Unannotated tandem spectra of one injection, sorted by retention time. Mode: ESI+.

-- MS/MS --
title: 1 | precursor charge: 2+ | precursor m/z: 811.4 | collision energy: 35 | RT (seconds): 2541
Peak m/z,Height
736.6,100
680.1,42
737.5,20
788.1,17
1164.6,16
722.6,11
1165.6,10
681.1,9
666.5,7
1065.5,7
1221.5,6
665.7,5
793.6,5
789.0,5

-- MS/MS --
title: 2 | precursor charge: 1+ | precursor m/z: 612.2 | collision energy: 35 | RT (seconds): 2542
Peak m/z,Height
450.2,100
399.2,90
398.2,63
449.2,57
579.3,43
397.2,27
448.3,22
438.2,12
451.3,12
195.1,12
437.1,11
370.3,10
367.2,9
400.2,9

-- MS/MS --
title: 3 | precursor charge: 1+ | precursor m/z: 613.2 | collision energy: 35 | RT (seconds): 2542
Peak m/z,Height
448.2,100
451.2,90
400.2,61
450.2,60
399.2,50
398.3,49
580.4,37
449.2,27
397.3,15
438.1,12
595.3,11
594.3,10
439.2,10
370.3,10

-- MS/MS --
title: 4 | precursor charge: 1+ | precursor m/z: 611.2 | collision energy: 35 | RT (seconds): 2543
Peak m/z,Height
449.2,100
398.2,96
448.2,42
397.2,41
578.2,33
437.2,15
450.2,14
399.3,13
195.0,13
366.2,11
369.2,9
579.3,8
593.2,6
196.1,6

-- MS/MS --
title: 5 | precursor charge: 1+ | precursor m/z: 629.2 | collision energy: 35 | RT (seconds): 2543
Peak m/z,Height
611.5,100
371.0,76
372.1,58
610.6,50
355.0,43
593.5,42
446.1,32
612.9,32
356.1,31
594.2,28
415.3,24
208.0,20
514.9,18
436.5,18

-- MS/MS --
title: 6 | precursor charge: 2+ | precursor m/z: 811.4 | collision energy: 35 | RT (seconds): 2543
Peak m/z,Height
736.4,100
737.2,99
679.8,50
680.5,44
788.0,34
1164.5,26
722.6,24
666.1,24
1165.5,20
793.1,13
1221.5,13
1065.5,12
789.1,9
1222.6,8

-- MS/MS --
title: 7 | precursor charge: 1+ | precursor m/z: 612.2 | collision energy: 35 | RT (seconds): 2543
Peak m/z,Height
450.2,100
399.2,82
398.3,61
449.2,58
579.3,40
397.2,35
448.3,20
438.2,13
195.1,12
451.3,11
437.1,10
367.3,9
366.2,9
370.2,8

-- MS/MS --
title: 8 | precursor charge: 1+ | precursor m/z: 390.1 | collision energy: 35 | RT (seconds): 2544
Peak m/z,Height
308.0,100
372.3,81
371.4,41
375.6,35
382.1,15
242.9,13
136.5,13
137.2,13
334.1,12
352.0,12
321.8,11
297.5,11
344.2,11
304.7,10

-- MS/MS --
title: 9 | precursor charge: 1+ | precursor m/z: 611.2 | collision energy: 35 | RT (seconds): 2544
Peak m/z,Height
398.2,100
449.2,93
397.2,46
448.2,38
578.3,28
450.2,15
437.2,15
366.2,14
399.2,14
195.1,14
369.2,8
196.1,6
236.1,6
579.4,6

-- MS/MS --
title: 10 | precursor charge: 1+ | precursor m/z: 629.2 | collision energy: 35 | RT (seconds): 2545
Peak m/z,Height
611.2,100
371.4,65
593.5,49
356.1,48
610.2,44
614.1,34
223.1,21
355.1,21
584.0,20
207.2,19
372.1,19
578.6,17
620.2,16
381.8,14

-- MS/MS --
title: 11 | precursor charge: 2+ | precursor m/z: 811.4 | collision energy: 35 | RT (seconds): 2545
Peak m/z,Height
736.6,100
679.8,25
680.4,22
737.6,21
1164.6,16
788.6,12
681.1,11
722.7,11
1165.6,10
665.9,9
787.8,8
1065.5,7
1221.6,6
1222.7,6

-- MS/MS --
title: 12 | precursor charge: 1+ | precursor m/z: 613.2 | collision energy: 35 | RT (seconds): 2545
Peak m/z,Height
448.2,100
451.2,90
400.3,67
399.3,61
450.2,60
398.3,46
580.3,39
449.2,28
397.5,17
439.2,14
594.2,12
438.2,11
368.2,11
366.3,10

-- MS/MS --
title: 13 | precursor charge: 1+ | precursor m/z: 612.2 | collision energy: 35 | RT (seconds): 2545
Peak m/z,Height
450.2,100
399.2,93
398.2,66
449.2,59
579.3,41
397.2,36
448.2,14
438.2,13
195.0,13
451.2,11
367.3,10
437.3,9
370.3,9
366.3,8

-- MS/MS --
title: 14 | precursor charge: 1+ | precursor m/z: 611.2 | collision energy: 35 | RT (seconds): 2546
Peak m/z,Height
398.2,100
449.2,98
397.2,45
448.2,45
578.2,34
450.2,17
399.3,15
437.1,13
366.2,11
195.1,10
369.2,10
365.2,7
436.2,6
236.1,6

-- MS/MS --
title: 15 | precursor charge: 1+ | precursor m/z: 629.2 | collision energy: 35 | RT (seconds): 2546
Peak m/z,Height
371.1,100
593.3,79
610.5,76
446.0,72
267.1,70
356.1,70
372.0,62
223.1,61
355.2,52
444.9,44
224.2,43
612.4,41
268.0,41
611.2,39

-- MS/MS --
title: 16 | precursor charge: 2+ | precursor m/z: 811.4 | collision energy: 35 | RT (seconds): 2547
Peak m/z,Height
737.0,100
736.3,93
679.9,47
680.5,39
788.1,29
1164.6,27
722.7,19
666.0,19
1165.6,18
793.2,12
1221.6,11
1065.5,11
801.7,9
794.1,8

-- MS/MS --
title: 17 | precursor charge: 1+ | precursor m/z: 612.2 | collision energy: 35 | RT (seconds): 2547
Peak m/z,Height
450.2,100
399.2,97
449.3,67
398.2,66
579.3,39
397.3,35
448.2,21
367.2,12
451.3,11
438.2,11
195.0,10
366.2,10
594.4,10
369.2,9

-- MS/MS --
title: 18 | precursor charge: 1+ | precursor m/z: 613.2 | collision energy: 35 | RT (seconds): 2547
Peak m/z,Height
448.2,100
451.2,92
450.2,67
399.3,58
400.3,51
398.3,47
580.3,41
449.2,24
397.2,18
594.3,13
438.2,13
195.0,11
595.4,11
439.3,11

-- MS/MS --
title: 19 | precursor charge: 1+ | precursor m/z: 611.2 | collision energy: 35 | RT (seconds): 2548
Peak m/z,Height
449.2,100
398.2,98
397.2,49
448.2,40
578.3,31
450.3,15
399.3,15
437.1,14
366.3,14
195.1,13
369.3,8
236.1,8
365.3,7
579.4,7

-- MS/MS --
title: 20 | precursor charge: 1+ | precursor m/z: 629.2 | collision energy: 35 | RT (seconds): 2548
Peak m/z,Height
610.4,100
611.4,82
372.0,38
356.0,26
355.2,25
596.7,25
620.2,24
370.7,23
593.5,22
446.0,22
556.1,20
615.3,16
207.1,15
399.1,15

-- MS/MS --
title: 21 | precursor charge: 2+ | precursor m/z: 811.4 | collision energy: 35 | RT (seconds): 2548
Peak m/z,Height
736.6,100
680.5,28
679.8,23
737.7,18
788.1,15
666.1,15
1164.6,15
1165.5,11
794.0,7
723.0,7
801.7,6
1221.6,6
722.4,6
1065.5,6

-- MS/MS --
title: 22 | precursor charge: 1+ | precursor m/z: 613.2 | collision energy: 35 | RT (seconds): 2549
Peak m/z,Height
448.2,100
451.2,86
400.2,75
450.2,62
399.2,52
580.3,38
398.3,38
449.3,24
595.3,18
397.4,16
594.3,14
438.2,13
195.2,12
452.2,10

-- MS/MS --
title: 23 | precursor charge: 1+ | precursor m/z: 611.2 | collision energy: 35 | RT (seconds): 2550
Peak m/z,Height
398.2,100
449.2,99
397.2,48
448.2,45
578.3,36
450.3,19
195.1,17
366.2,15
399.2,14
437.2,12
369.2,9
579.4,8
196.1,8
368.2,7

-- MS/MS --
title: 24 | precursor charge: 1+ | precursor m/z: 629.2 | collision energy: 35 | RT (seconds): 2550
Peak m/z,Height
610.4,100
355.9,41
371.0,40
611.3,37
549.4,31
586.2,30
371.8,30
207.2,26
583.5,24
355.1,22
593.1,21
296.9,21
445.2,21
446.1,20

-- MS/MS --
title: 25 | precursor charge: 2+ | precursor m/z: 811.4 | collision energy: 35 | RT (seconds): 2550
Peak m/z,Height
736.6,100
680.1,45
737.4,21
1164.6,18
788.7,17
666.1,14
681.0,14
722.7,12
1165.6,11
787.8,10
801.8,10
1065.6,8
793.2,7
1166.6,6

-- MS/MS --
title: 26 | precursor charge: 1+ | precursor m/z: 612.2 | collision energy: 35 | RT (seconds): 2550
Peak m/z,Height
450.3,100
399.3,84
398.3,68
449.2,62
579.3,43
397.3,35
451.3,15
438.2,14
448.2,14
195.1,12
400.2,9
369.2,9
367.2,9
593.4,8

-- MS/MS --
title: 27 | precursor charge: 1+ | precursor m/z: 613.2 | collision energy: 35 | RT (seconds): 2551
Peak m/z,Height
448.1,100
451.2,74
450.2,63
399.2,55
400.2,55
398.2,49
580.3,34
449.2,27
438.2,16
397.2,12
595.2,11
594.3,10
581.3,9
452.4,9

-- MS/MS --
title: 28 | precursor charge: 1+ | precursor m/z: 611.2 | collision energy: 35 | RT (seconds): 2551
Peak m/z,Height
449.3,100
398.3,96
397.3,48
448.2,43
578.3,30
399.3,19
450.3,17
195.2,15
437.1,14
366.3,12
369.3,11
436.0,9
365.2,8
579.3,8

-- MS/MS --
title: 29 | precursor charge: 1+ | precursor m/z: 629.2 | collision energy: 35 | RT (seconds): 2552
Peak m/z,Height
610.6,100
593.7,90
372.0,75
355.1,60
611.5,51
445.5,39
371.0,38
356.1,35
600.2,30
547.0,28
584.7,24
446.2,24
597.4,20
571.4,19

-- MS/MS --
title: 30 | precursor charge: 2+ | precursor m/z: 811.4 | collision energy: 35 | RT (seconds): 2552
Peak m/z,Height
736.6,100
680.1,47
1164.5,17
737.6,16
666.1,16
788.1,14
722.6,12
1165.6,9
681.1,8
1065.5,8
1221.6,7
793.5,7
801.8,7
1222.5,5

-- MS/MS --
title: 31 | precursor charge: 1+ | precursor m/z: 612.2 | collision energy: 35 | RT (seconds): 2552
Peak m/z,Height
450.2,100
399.3,79
398.3,72
449.2,65
579.3,50
397.3,28
448.2,18
438.2,13
451.2,12
195.1,11
367.2,11
400.2,10
196.1,10
369.2,9

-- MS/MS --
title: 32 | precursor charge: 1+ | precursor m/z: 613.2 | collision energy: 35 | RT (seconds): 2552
Peak m/z,Height
448.2,100
451.3,62
450.2,57
399.2,52
400.2,48
398.2,43
580.4,33
449.3,27
397.3,14
595.3,12
437.2,10
196.1,9
368.2,9
594.4,8

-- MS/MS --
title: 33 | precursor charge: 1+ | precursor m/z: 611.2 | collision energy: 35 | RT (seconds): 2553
Peak m/z,Height
398.3,100
449.2,99
448.2,42
397.2,42
578.2,37
450.4,16
399.3,15
195.0,14
437.2,14
369.2,12
366.3,11
579.4,7
436.2,7
196.1,7

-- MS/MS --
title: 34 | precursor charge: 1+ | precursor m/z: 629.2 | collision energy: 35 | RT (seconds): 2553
Peak m/z,Height
372.0,100
610.4,95
356.1,66
611.3,57
354.9,56
446.0,41
593.7,41
614.2,32
267.0,29
375.9,29
548.8,28
371.1,25
223.1,25
206.9,24

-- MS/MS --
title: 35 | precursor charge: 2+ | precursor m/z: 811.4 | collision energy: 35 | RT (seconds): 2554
Peak m/z,Height
736.6,100
680.2,56
788.1,19
1164.5,14
666.1,13
722.6,12
737.6,12
1165.6,8
1065.5,7
1221.5,7
793.2,7
801.6,6
789.2,4
1066.5,4

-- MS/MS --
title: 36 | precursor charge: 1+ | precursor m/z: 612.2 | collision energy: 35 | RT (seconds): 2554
Peak m/z,Height
450.3,100
399.3,87
398.3,66
449.2,56
579.3,49
397.3,36
448.2,16
438.3,14
451.4,12
195.2,11
370.3,10
369.2,10
437.2,10
400.3,9

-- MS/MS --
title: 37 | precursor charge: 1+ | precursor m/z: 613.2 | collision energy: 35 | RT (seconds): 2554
Peak m/z,Height
448.2,100
451.3,95
450.3,68
400.3,58
398.3,53
399.3,50
580.2,42
449.2,25
595.3,23
397.2,16
439.3,14
452.3,14
594.3,12
438.2,11

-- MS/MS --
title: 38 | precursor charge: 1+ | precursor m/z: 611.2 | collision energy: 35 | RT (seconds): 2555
Peak m/z,Height
398.2,100
449.2,84
397.3,44
448.2,44
578.2,34
450.2,15
195.1,14
399.3,13
437.2,10
366.2,10
436.3,10
369.3,9
579.4,8
236.1,7

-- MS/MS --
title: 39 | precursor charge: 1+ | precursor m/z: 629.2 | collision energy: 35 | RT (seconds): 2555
Peak m/z,Height
610.4,100
611.2,63
356.0,48
370.9,37
612.3,33
371.9,24
268.1,22
583.1,22
445.9,21
224.2,21
416.8,21
615.0,18
538.9,18
354.9,16

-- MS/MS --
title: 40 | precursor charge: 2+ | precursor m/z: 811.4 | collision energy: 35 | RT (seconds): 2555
Peak m/z,Height
736.3,100
736.9,96
680.1,93
788.2,37
737.5,34
1164.6,32
666.0,24
722.6,22
681.0,20
1165.5,17
801.8,14
1221.6,12
1065.5,12
1222.6,10

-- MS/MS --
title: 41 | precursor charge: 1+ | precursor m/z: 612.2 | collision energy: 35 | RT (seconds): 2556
Peak m/z,Height
450.2,100
399.2,86
398.2,66
449.2,63
397.2,38
579.3,34
448.2,17
451.3,13
195.1,13
367.2,12
438.2,12
366.2,10
196.1,9
370.2,8

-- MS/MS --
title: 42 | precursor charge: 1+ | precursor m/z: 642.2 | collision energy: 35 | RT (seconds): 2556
Peak m/z,Height
371.0,100
355.0,75
444.9,40
267.0,31
223.1,21
429.1,21
207.1,15
281.2,10
623.3,9
341.1,7
592.9,7
297.0,7
624.4,6
613.3,6

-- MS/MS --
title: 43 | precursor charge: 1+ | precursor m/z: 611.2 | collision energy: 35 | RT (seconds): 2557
Peak m/z,Height
449.2,100
398.2,98
397.2,43
448.2,41
578.2,38
450.2,20
399.3,14
366.2,13
437.1,12
195.1,12
369.2,9
368.1,8
579.3,7
236.2,7

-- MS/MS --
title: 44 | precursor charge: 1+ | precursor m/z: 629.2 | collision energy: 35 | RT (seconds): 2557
Peak m/z,Height
611.3,100
610.4,95
372.0,50
371.2,47
583.6,39
356.2,36
355.1,32
445.8,32
430.3,26
442.7,22
415.2,19
250.9,17
597.2,17
593.4,17

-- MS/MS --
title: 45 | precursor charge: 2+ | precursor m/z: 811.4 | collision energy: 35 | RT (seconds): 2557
Peak m/z,Height
736.6,100
680.2,53
788.1,18
737.5,17
1164.5,16
1165.6,10
665.8,8
723.1,7
1065.4,7
1221.6,7
722.4,7
666.5,6
801.8,6
793.7,6

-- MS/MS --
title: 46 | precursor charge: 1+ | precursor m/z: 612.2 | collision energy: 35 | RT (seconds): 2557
Peak m/z,Height
450.2,100
399.2,76
398.2,67
449.2,57
579.3,40
397.2,29
448.3,18
451.2,13
195.1,12
196.1,11
366.3,10
438.2,10
437.2,9
436.2,8

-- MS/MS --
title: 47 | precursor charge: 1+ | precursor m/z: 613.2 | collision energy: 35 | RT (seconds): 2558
Peak m/z,Height
448.2,100
451.3,71
450.4,68
400.3,63
399.3,50
398.3,44
580.3,36
449.3,22
397.2,17
594.3,12
595.3,10
366.3,10
439.2,9
438.2,9

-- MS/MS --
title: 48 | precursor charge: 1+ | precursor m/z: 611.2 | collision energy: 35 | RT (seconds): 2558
Peak m/z,Height
398.3,100
449.2,100
397.3,45
448.2,42
578.3,34
195.1,15
450.3,14
399.3,12
437.2,11
366.3,11
369.2,10
436.4,7
579.3,6
368.2,6

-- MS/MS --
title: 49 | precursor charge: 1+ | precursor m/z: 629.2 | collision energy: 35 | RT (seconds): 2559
Peak m/z,Height
610.8,100
372.1,42
606.2,37
445.9,36
611.7,34
371.1,32
223.0,25
592.6,24
355.1,23
593.7,22
596.3,19
356.3,19
207.2,19
549.5,18

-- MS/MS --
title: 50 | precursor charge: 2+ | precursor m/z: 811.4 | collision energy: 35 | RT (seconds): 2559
Peak m/z,Height
736.6,100
680.1,51
788.1,20
1164.6,16
737.6,14
665.9,9
1165.5,9
723.1,8
681.1,8
722.4,8
1065.5,8
801.8,7
789.1,6
1221.6,6

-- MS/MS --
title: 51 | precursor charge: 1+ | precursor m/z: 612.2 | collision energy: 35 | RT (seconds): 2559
Peak m/z,Height
450.2,100
399.3,82
398.3,61
449.2,55
579.2,50
397.2,30
438.2,17
448.2,14
451.2,11
437.2,11
366.3,11
195.2,9
370.3,9
367.2,9

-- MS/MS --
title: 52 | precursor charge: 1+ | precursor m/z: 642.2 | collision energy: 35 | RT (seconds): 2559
Peak m/z,Height
371.0,100
355.1,63
445.1,30
429.1,27
267.1,25
623.3,19
223.1,18
207.1,13
613.1,12
281.0,9
341.0,8
624.4,8
444.5,8
297.0,7

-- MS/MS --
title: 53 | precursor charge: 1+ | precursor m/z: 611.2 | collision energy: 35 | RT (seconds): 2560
Peak m/z,Height
398.2,100
449.2,93
397.2,49
448.2,49
578.3,29
399.3,16
450.2,16
437.1,15
195.1,12
436.2,9
366.3,8
365.3,8
369.2,7
579.3,7

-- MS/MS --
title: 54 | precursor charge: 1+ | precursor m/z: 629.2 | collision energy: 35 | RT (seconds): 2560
Peak m/z,Height
610.4,100
371.9,78
593.4,74
611.3,57
415.0,44
223.1,42
370.9,40
606.0,36
445.9,21
436.1,20
586.1,19
598.0,19
539.3,17
356.2,16

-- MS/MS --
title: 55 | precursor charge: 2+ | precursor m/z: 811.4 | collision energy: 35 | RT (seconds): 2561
Peak m/z,Height
736.6,100
680.1,46
737.4,20
788.1,18
722.6,14
1164.5,14
681.0,11
1165.6,11
793.2,9
666.5,8
665.8,7
1065.5,6
801.8,6
1066.5,5

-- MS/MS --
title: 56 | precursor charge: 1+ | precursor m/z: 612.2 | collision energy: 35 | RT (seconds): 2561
Peak m/z,Height
450.2,100
399.2,86
398.2,60
449.2,56
579.3,43
397.2,30
451.3,14
438.2,13
448.2,13
400.2,12
367.3,11
195.2,11
370.2,10
437.1,9

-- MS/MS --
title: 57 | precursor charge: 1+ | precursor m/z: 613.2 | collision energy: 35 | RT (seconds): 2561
Peak m/z,Height
448.2,100
451.2,80
399.3,60
450.2,58
580.4,41
398.2,39
400.3,38
449.3,20
397.2,16
368.3,14
595.2,11
594.3,11
437.2,8
438.2,8

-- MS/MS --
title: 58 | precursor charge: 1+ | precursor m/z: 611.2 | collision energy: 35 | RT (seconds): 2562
Peak m/z,Height
398.2,100
449.2,89
448.3,48
397.3,44
578.3,29
399.3,14
195.1,14
450.2,12
437.2,12
366.2,11
369.3,11
579.3,9
365.2,7
436.3,7

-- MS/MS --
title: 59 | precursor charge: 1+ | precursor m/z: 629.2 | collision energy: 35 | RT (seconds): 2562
Peak m/z,Height
611.2,100
356.1,93
370.9,92
371.9,81
610.3,67
446.2,67
593.7,53
207.2,37
355.1,35
223.2,34
415.3,29
268.1,27
430.0,26
498.8,24

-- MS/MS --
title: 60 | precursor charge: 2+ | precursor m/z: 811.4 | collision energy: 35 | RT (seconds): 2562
Peak m/z,Height
736.4,100
737.0,93
679.9,52
680.5,48
788.1,30
1164.6,25
666.1,21
722.6,20
1165.5,17
793.2,15
1065.5,13
1221.5,12
801.7,9
1222.6,8

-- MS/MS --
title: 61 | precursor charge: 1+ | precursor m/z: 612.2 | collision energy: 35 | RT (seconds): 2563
Peak m/z,Height
450.2,100
399.2,80
398.2,56
449.2,54
579.3,33
397.2,33
448.3,19
451.2,14
195.1,13
367.2,10
370.2,10
400.2,10
578.7,10
438.2,10

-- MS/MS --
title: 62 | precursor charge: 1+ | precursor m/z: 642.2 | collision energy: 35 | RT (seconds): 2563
Peak m/z,Height
371.0,100
355.1,76
445.0,40
429.1,30
267.1,25
223.1,24
623.3,16
207.1,13
281.1,12
341.1,11
297.0,9
613.3,8
624.3,8
592.7,6

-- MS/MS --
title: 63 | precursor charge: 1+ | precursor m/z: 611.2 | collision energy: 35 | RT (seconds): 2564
Peak m/z,Height
398.2,100
449.2,97
397.3,44
448.2,39
578.2,32
450.3,16
399.2,15
195.0,14
437.2,11
369.2,11
366.1,10
196.1,9
436.3,8
579.3,7

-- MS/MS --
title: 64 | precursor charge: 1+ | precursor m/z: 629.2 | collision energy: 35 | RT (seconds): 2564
Peak m/z,Height
611.5,100
610.6,71
372.0,45
613.9,35
445.9,32
371.0,32
356.1,30
593.5,30
571.6,29
600.5,25
360.4,22
597.5,20
543.0,20
592.6,19

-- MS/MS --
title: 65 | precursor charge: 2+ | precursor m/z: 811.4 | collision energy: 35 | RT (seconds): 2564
Peak m/z,Height
736.6,100
680.5,32
679.9,26
737.5,19
1164.6,15
722.6,14
666.1,13
788.6,13
787.9,10
793.2,10
1165.5,10
801.7,8
1065.5,8
1221.5,6

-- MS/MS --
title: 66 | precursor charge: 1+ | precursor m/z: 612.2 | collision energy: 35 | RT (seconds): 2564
Peak m/z,Height
450.2,100
399.3,79
398.3,65
449.2,62
579.2,40
397.3,29
451.3,15
448.2,14
195.1,13
438.2,11
367.3,10
366.3,10
400.4,10
370.3,9

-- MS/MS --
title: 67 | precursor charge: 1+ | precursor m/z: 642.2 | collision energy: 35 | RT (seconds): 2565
Peak m/z,Height
370.9,100
355.1,70
445.0,42
267.1,28
429.0,25
223.0,20
623.3,17
207.1,13
624.3,9
281.2,9
613.3,9
592.7,9
341.1,8
297.0,7

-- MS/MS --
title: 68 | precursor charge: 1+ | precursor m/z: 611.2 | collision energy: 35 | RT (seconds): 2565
Peak m/z,Height
398.2,100
449.2,96
448.2,44
397.3,40
578.3,37
399.2,18
437.2,15
450.2,15
366.2,13
195.1,12
436.2,8
369.3,7
579.4,5
196.1,5

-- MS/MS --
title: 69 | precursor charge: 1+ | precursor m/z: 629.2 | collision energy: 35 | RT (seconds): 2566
Peak m/z,Height
372.1,100
611.4,89
371.2,75
355.9,69
610.4,49
223.0,48
354.9,36
593.3,33
583.6,31
445.8,30
549.4,29
267.0,24
527.6,16
444.9,15

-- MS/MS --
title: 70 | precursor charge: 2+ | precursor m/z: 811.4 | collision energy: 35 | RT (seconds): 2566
Peak m/z,Height
736.6,100
680.6,28
679.8,27
788.1,18
1164.6,17
737.6,15
666.1,12
1165.6,10
722.5,8
1065.5,7
723.1,7
1221.6,6
793.1,6
1222.6,5

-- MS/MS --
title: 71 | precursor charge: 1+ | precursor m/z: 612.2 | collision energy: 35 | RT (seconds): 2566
Peak m/z,Height
450.2,100
399.2,83
449.2,63
398.2,62
579.2,43
397.3,36
448.2,16
451.2,13
438.2,12
367.2,11
195.0,10
437.2,10
196.1,10
370.2,10

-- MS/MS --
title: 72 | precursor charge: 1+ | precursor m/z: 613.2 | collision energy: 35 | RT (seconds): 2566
Peak m/z,Height
448.2,100
451.3,79
450.2,62
400.4,51
399.3,49
398.3,38
449.2,28
580.4,27
438.2,11
196.1,11
595.2,11
397.2,11
439.2,11
370.3,9

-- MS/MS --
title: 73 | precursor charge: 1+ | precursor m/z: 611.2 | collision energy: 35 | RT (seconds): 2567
Peak m/z,Height
449.2,100
398.3,90
397.4,50
448.2,44
578.3,31
450.2,15
399.3,14
366.2,13
437.3,13
195.2,11
369.2,11
579.3,9
436.3,7
236.2,7

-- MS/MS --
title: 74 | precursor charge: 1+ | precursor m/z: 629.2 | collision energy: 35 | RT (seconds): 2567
Peak m/z,Height
611.5,100
593.8,96
610.4,79
372.0,64
371.0,55
356.1,48
416.2,47
613.1,42
355.2,30
429.3,28
584.8,26
502.3,25
415.2,22
582.4,20

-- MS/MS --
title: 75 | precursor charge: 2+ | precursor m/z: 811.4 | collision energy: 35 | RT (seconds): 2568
Peak m/z,Height
736.6,100
680.1,44
737.5,19
788.2,18
1164.6,14
681.0,10
1165.5,10
723.1,9
1065.5,8
722.3,7
1221.7,7
666.5,7
665.8,7
801.8,6

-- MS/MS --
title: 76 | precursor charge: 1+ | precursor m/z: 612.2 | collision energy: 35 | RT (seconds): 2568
Peak m/z,Height
450.2,100
399.2,72
449.2,60
398.2,55
579.3,37
397.2,30
451.2,15
448.2,15
400.3,10
367.3,10
366.2,10
195.0,9
437.2,8
438.2,8

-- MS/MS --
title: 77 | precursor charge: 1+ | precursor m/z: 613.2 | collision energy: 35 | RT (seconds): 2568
Peak m/z,Height
448.2,100
451.2,71
450.2,56
399.2,46
400.2,44
398.4,38
580.3,28
449.2,22
397.3,17
195.1,12
595.3,10
197.1,8
369.1,8
438.4,8

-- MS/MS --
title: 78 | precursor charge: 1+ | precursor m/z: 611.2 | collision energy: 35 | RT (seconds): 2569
Peak m/z,Height
398.3,100
449.3,96
397.3,42
448.2,40
578.3,31
450.3,15
195.0,14
399.3,13
437.2,12
366.3,12
369.2,10
436.3,8
579.4,6
368.3,6

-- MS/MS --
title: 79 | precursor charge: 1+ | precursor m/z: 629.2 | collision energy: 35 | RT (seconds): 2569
Peak m/z,Height
610.3,100
611.3,72
371.1,44
593.6,35
224.1,33
372.1,29
415.3,26
207.1,24
223.3,24
613.6,23
620.8,22
458.8,20
444.8,20
355.2,20

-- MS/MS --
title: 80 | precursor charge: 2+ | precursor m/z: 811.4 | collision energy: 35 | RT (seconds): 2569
Peak m/z,Height
736.4,100
737.1,97
679.9,47
680.5,45
788.2,38
1164.6,26
665.8,19
1165.5,18
722.7,17
1065.4,11
1221.6,11
793.6,11
666.5,11
1222.6,9

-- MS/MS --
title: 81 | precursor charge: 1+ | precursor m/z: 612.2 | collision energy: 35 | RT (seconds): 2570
Peak m/z,Height
450.2,100
399.2,80
398.3,61
449.2,57
579.3,41
397.3,35
448.2,15
195.1,12
438.2,12
437.2,11
196.1,11
367.2,10
451.2,9
400.3,8

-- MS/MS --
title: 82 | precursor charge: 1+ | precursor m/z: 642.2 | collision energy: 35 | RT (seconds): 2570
Peak m/z,Height
371.0,100
355.0,79
444.9,38
429.1,26
267.0,25
223.1,21
207.2,16
623.3,14
281.1,12
592.6,11
613.2,11
297.0,9
341.0,8
624.3,7

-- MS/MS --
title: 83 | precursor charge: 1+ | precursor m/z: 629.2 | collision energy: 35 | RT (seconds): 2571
Peak m/z,Height
610.7,100
611.3,73
570.7,32
355.4,30
610.0,30
356.1,28
593.3,28
614.0,28
371.0,27
372.0,24
446.0,24
597.1,23
445.0,22
586.5,22

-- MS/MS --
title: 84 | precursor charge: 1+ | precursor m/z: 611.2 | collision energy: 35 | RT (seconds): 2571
Peak m/z,Height
398.2,100
449.2,88
397.2,40
448.2,39
578.3,28
450.2,17
399.2,14
195.1,10
366.3,9
369.2,9
437.2,9
436.3,7
365.3,6
579.4,6

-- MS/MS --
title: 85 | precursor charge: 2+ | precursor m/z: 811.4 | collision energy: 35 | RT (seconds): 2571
Peak m/z,Height
736.6,100
680.1,46
788.2,17
1164.6,17
737.5,15
666.1,12
1165.5,9
723.0,9
681.0,8
1065.5,7
722.3,6
793.2,6
801.7,6
1221.6,5

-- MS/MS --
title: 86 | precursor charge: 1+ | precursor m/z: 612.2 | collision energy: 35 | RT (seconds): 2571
Peak m/z,Height
450.2,100
399.2,77
398.2,57
449.2,55
579.2,38
397.2,27
448.2,15
438.2,15
451.4,13
367.2,11
370.2,10
195.1,10
196.1,8
369.2,7

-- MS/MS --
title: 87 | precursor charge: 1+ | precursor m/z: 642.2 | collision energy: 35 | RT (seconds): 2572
Peak m/z,Height
370.9,100
355.1,72
445.0,37
267.0,26
429.0,21
223.1,18
623.2,16
207.1,11
341.0,10
281.2,10
296.9,8
613.3,7
592.6,6
624.3,5

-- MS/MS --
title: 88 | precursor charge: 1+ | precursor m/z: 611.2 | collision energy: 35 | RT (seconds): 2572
Peak m/z,Height
398.2,100
449.2,91
397.2,49
448.2,38
578.3,28
195.1,15
399.3,14
437.1,13
366.2,12
450.2,12
369.2,9
196.1,7
236.2,6
436.2,6

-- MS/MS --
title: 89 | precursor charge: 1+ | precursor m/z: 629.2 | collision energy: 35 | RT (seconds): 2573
Peak m/z,Height
593.5,100
371.1,88
610.5,83
372.1,68
355.9,58
611.4,57
445.9,46
582.8,35
415.3,33
614.0,32
571.6,31
600.7,30
430.5,30
355.0,28

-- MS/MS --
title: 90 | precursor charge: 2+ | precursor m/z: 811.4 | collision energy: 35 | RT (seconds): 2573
Peak m/z,Height
736.6,100
680.5,26
679.8,25
1164.5,16
788.1,16
737.6,15
722.7,12
1165.6,11
1221.6,7
793.2,7
665.9,7
1065.5,7
666.5,6
801.7,6

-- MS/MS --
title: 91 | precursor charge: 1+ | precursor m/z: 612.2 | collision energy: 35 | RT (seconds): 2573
Peak m/z,Height
450.2,100
399.2,82
398.3,69
449.3,64
579.3,34
397.3,30
448.2,14
438.2,13
195.1,11
451.3,11
400.3,10
196.1,9
437.2,9
366.4,8

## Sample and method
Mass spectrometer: LTQ-FT (Thermo Fisher Scientific)
Run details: blank or medium control
Title: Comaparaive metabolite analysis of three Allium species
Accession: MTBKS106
